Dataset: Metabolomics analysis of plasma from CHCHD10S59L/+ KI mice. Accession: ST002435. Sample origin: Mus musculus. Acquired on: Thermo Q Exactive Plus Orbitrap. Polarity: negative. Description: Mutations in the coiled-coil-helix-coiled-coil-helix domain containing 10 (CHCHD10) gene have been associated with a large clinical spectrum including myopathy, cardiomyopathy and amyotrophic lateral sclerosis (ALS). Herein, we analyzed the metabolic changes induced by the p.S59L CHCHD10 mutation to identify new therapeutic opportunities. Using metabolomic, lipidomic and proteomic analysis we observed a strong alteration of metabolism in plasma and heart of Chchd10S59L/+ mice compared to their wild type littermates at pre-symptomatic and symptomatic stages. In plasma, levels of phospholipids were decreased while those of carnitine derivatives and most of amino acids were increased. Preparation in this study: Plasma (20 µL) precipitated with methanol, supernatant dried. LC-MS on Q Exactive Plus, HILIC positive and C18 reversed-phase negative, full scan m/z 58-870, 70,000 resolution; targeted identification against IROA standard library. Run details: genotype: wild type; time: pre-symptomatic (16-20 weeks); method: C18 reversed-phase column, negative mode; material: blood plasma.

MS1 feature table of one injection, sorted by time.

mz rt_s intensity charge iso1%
323.976 518 2.5e5 - -
324.094 518 2.2e5 - -
475.160 518 2.1e5 - -
504.178 518 2.0e5 - -
171.946 518 2.0e5 - -
300.094 518 1.9e5 - -
317.057 518 1.8e5 - -
140.985 518 1.7e5 - -
290.035 518 1.7e5 - -
58.004 518 1.6e5 - -
431.050 518 1.5e5 - -
239.054 518 1.5e5 - -
479.178 518 1.3e5 - -
441.210 518 1.2e5 - -
314.057 518 1.2e5 - -
356.961 518 1.1e5 - -
183.066 518 1.1e5 - -
168.102 519 4.7e5 - -
132.867 519 4.2e5 - -
134.864 519 2.9e5 - -
276.083 519 2.7e5 - -
303.042 519 2.1e5 - -
123.080 519 2.1e5 - -
200.129 519 2.0e5 - -
303.091 519 1.9e5 - -
129.018 519 1.9e5 - -
306.043 519 1.7e5 - -
255.098 519 1.3e5 - -
179.034 519 1.2e5 - -
271.119 519 1.2e5 - -
204.066 519 3.9e5 - -
326.032 519 3.1e5 - -
298.128 519 2.2e5 - -
399.024 519 2.2e5 - -
338.063 519 1.9e5 - -
136.862 519 1.7e5 - -
445.030 519 1.5e5 - -
740.124 519 1.3e5 - -
323.092 519 3.9e5 - -
294.033 519 1.6e5 - -
271.130 519 1.2e5 - -
165.055 520 1.8e5 - -
405.144 520 1.8e5 - -
378.045 520 1.6e5 - -
593.163 520 1.4e5 - -
118.932 520 1.4e5 - -
59.984 520 1.3e5 - -
315.042 520 5.2e5 1 18
180.066 520 3.3e5 - -
274.130 520 1.5e5 - -
99.007 520 1.4e5 - -
349.047 520 1.3e5 - -
586.145 520 1.3e5 - -
118.926 520 3.0e5 - -
143.034 520 2.3e5 - -
97.065 520 1.2e5 - -
452.047 520 1.5e5 - -
160.040 521 2.1e5 - -
246.039 521 2.8e5 - -
100.932 521 2.1e5 - -
168.836 522 1.8e5 - -
136.871 522 1.7e5 - -
244.119 522 1.2e5 - -
253.029 522 1.3e5 - -
117.918 522 4.1e5 - -
239.903 522 2.7e5 - -
601.699 522 1.4e5 - -
197.902 522 1.2e5 - -
285.909 522 1.2e5 - -
146.960 523 4.1e5 - -
118.926 523 3.5e5 - -
227.092 523 4.8e5 1 16
601.197 523 1.7e5 - -
261.851 523 1.3e5 - -
146.960 523 4.4e5 - -
201.889 524 1.3e5 - -
179.936 524 1.2e5 - -
177.956 524 2.6e5 - -
234.135 524 4.3e5 1 14
231.087 524 1.7e5 - -
99.007 524 1.1e5 - -
230.140 525 5.3e5 1 15
211.918 525 2.1e5 - -
122.893 525 1.2e5 - -
238.122 525 1.7e5 - -
216.124 525 4.8e5 1 12
333.120 525 3.5e5 1 16
248.151 526 3.5e5 - -
128.959 526 1.2e5 - -
215.868 526 1.5e5 - -
302.071 526 1.3e5 - -
233.931 526 1.8e5 - -
178.977 526 1.4e5 - -
104.927 526 1.3e5 - -
143.070 526 1.1e5 - -
225.897 526 2.4e5 - -
352.854 526 1.5e5 - -
287.114 527 2.9e5 1 17
196.010 527 2.0e5 - -
146.960 527 4.4e5 - -
494.178 527 1.5e5 1 24
245.013 528 2.8e5 - -
117.918 528 3.9e5 - -
215.092 528 2.1e5 - -
315.107 529 2.2e5 - -
173.926 529 2.2e5 - -
99.007 529 1.1e5 - -
120.044 529 1.1e5 - -
240.124 529 1.6e5 - -
164.035 529 3.8e5 - -
118.926 529 3.3e5 - -
134.874 529 1.4e5 - -
245.093 530 5.1e5 1 13
197.043 530 2.3e5 - -
206.082 530 6.2e5 1 14
255.088 530 1.3e5 - -
294.097 530 1.3e5 - -
174.055 531 1.8e5 - -
118.926 531 3.3e5 - -
201.113 531 2.5e5 1 14
188.035 531 1.9e5 - -
116.049 531 1.7e5 - -
190.050 531 1.3e5 - -
184.097 531 3.1e5 1 13
187.941 531 1.3e5 - -
117.918 531 4.6e5 - -
244.119 531 3.2e5 - -
427.219 532 1.6e5 1 29
211.097 532 1.7e5 - -
173.143 532 1.3e5 - -
197.068 532 1.2e5 - -
213.077 533 1.3e5 - -
310.133 533 1.3e5 - -
301.130 533 1.9e5 - -
175.088 533 1.5e5 - -
456.201 533 1.4e5 - -
245.103 533 1.2e5 - -
269.104 533 1.5e5 - -
294.990 533 2.8e5 1 24
488.227 533 2.1e5 1 18
367.987 533 1.4e5 - -
114.933 534 6.5e5 - -
207.066 534 5.2e5 - -
264.055 534 2.7e5 - -
334.982 534 1.8e5 - -
247.006 534 1.5e5 - -
99.007 534 1.3e5 - -
211.038 534 7.4e5 - -
325.022 534 6.4e5 1 13
331.039 534 5.1e5 - -
385.118 534 4.7e5 1 13
413.118 534 4.2e5 - -
400.083 534 3.8e5 1 22
253.023 534 3.1e5 - -
407.100 534 2.7e5 - -
275.008 534 2.4e5 - -
404.193 534 1.8e5 - -
241.057 534 1.6e5 - -
171.946 534 1.4e5 - -
241.070 534 1.4e5 - -
342.995 534 1.2e5 - -
255.020 534 1.2e5 - -
304.026 534 4.8e5 - -
129.091 534 4.6e5 - -
381.107 534 1.3e5 - -
468.071 534 1.3e5 - -
109.065 534 3.8e5 - -
273.007 534 2.7e5 - -
314.011 534 1.1e5 - -
172.097 535 6.8e5 - -
290.010 535 3.1e5 - -
201.076 535 2.6e5 - -
240.086 535 1.2e5 - -
256.119 535 1.1e5 - -
118.926 535 3.7e5 - -
231.040 535 2.5e5 - -
279.026 535 1.8e5 - -
385.992 535 2.9e5 - -
393.010 535 2.2e5 - -
453.980 535 1.3e5 - -
175.088 535 1.8e5 - -
399.027 536 1.4e5 - -
99.008 536 1.3e5 - -
243.124 537 1.6e5 1 22
118.926 537 3.6e5 - -
299.114 538 1.9e5 - -
251.090 538 1.6e5 - -
261.135 538 1.4e5 - -
229.108 539 7.9e5 1 13
258.135 539 1.1e5 - -
184.097 539 4.2e5 1 11
217.108 539 4.9e5 1 12
117.918 539 4.6e5 - -
199.097 540 2.9e5 1 14
115.075 540 3.6e5 - -
226.108 540 1.1e5 - -
202.108 541 3.0e5 1 11
225.074 541 2.6e5 - -
146.960 541 4.8e5 - -
118.926 541 3.3e5 - -
